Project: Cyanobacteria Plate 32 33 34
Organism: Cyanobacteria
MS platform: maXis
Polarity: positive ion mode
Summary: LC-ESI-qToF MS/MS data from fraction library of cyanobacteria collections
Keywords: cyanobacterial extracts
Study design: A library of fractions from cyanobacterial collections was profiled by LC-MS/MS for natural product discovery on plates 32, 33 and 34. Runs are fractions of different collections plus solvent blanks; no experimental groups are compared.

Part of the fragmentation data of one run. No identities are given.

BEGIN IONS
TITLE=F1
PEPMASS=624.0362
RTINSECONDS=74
190.977 33
269.939 38
292.923 46
331.955 58
349.966 36
373.957 37
393.972 70
415.969 55
416.974 39
455.980 53
475.999 61
477.987 122
540.006 152
558.019 39
622.027 999
END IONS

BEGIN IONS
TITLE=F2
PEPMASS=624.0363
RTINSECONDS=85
170.968 32
288.986 32
289.951 48
331.957 58
333.948 51
354.006 29
393.972 97
413.976 92
415.973 46
455.992 64
475.989 54
477.981 51
540.008 69
542.022 33
558.013 103
622.029 999
END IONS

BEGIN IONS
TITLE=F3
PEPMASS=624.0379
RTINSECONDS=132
274.938 52
289.941 55
290.926 33
307.947 49
311.955 41
331.951 37
349.958 48
351.956 42
393.968 142
394.974 37
413.972 46
415.972 51
455.992 57
476.003 43
477.988 115
540.006 115
558.018 78
622.027 999
622.106 75
624.037 34
END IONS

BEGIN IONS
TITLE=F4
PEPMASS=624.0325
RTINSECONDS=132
185.950 62
191.962 71
248.980 33
287.951 61
290.920 51
292.931 46
309.953 45
311.948 53
331.954 71
351.954 41
373.962 41
393.972 46
413.980 53
415.969 54
455.988 53
475.991 92
477.988 77
540.007 140
540.995 45
558.018 73
622.029 999
624.034 61
END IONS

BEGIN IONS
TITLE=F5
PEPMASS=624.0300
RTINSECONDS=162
245.934 26
246.925 65
311.949 28
329.957 30
331.953 26
333.947 38
351.959 37
353.958 36
393.968 88
413.971 36
415.977 26
455.977 33
457.982 25
475.993 56
477.988 71
478.964 25
540.002 100
541.021 34
558.013 81
622.028 999
624.034 38
END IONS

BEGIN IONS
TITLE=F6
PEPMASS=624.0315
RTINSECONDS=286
291.954 51
351.965 79
352.943 48
393.969 57
413.976 60
455.994 133
475.987 113
477.998 79
494.006 54
495.997 68
540.005 62
558.017 137
622.029 999
624.031 71
END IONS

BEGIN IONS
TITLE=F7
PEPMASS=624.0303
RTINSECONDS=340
246.916 77
310.990 37
331.959 55
333.950 35
337.106 45
351.954 44
353.957 36
393.967 79
413.976 94
415.971 51
435.978 47
477.988 130
540.009 132
622.029 999
END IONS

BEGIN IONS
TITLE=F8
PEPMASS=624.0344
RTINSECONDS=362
393.972 48
475.989 54
477.994 45
540.001 124
558.018 72
622.028 999
END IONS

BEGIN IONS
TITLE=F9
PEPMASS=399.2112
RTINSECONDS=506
156.137 17
210.093 17
243.072 21
296.297 15
399.212 999
END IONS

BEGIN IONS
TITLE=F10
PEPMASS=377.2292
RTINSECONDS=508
156.138 999
157.143 127
182.094 54
377.225 130
END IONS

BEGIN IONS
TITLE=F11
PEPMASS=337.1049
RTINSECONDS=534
257.247 54
337.104 999
END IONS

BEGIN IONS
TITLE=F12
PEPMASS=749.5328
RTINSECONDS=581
161.054 78
161.093 94
177.090 161
229.121 135
243.133 91
245.153 172
259.170 71
313.209 79
327.243 89
343.188 74
381.276 74
449.339 90
463.314 106
481.326 88
517.406 66
521.362 66
565.383 75
599.432 80
617.450 73
618.463 68
747.514 214
749.534 999
END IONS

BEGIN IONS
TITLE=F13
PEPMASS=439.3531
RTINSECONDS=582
119.089 51
133.099 50
135.084 58
135.117 89
137.132 48
145.100 63
147.119 67
149.095 170
159.113 93
161.131 51
163.113 48
187.145 115
193.169 49
207.177 106
215.145 52
219.141 68
233.152 86
287.231 73
288.235 57
301.216 60
439.357 999
END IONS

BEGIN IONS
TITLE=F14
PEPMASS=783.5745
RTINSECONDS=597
189.012 23
281.170 25
301.142 111
393.298 999
394.300 272
395.303 67
412.687 36
413.266 465
414.271 115
END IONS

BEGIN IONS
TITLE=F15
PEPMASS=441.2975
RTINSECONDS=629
401.339 55
438.498 80
441.297 999
END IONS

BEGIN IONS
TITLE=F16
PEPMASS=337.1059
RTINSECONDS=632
228.230 47
284.302 48
321.321 69
335.226 82
337.106 999
END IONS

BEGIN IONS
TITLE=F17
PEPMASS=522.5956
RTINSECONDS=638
270.307 58
522.597 999
END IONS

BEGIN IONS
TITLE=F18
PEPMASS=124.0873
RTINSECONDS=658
107.057 66
124.087 999
END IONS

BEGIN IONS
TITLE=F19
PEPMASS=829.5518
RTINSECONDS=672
124.087 111
125.093 30
148.086 91
163.098 81
164.116 57
165.113 346
166.098 999
167.082 85
167.099 149
167.124 57
168.093 31
168.114 49
685.436 37
686.435 37
826.705 48
827.692 62
END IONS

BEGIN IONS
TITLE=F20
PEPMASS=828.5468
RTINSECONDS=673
107.062 55
124.088 146
148.090 54
162.101 79
163.094 48
163.121 33
164.119 128
165.113 414
165.145 38
166.097 999
167.079 89
167.098 114
167.120 81
168.106 33
168.141 38
685.443 53
686.423 61
825.689 43
826.687 68
END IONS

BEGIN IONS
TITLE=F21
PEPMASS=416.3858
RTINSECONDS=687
416.335 54
416.386 999
END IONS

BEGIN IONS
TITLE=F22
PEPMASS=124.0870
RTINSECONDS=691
107.062 71
124.087 999
END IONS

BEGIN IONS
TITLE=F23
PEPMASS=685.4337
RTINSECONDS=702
683.375 51
685.434 999
END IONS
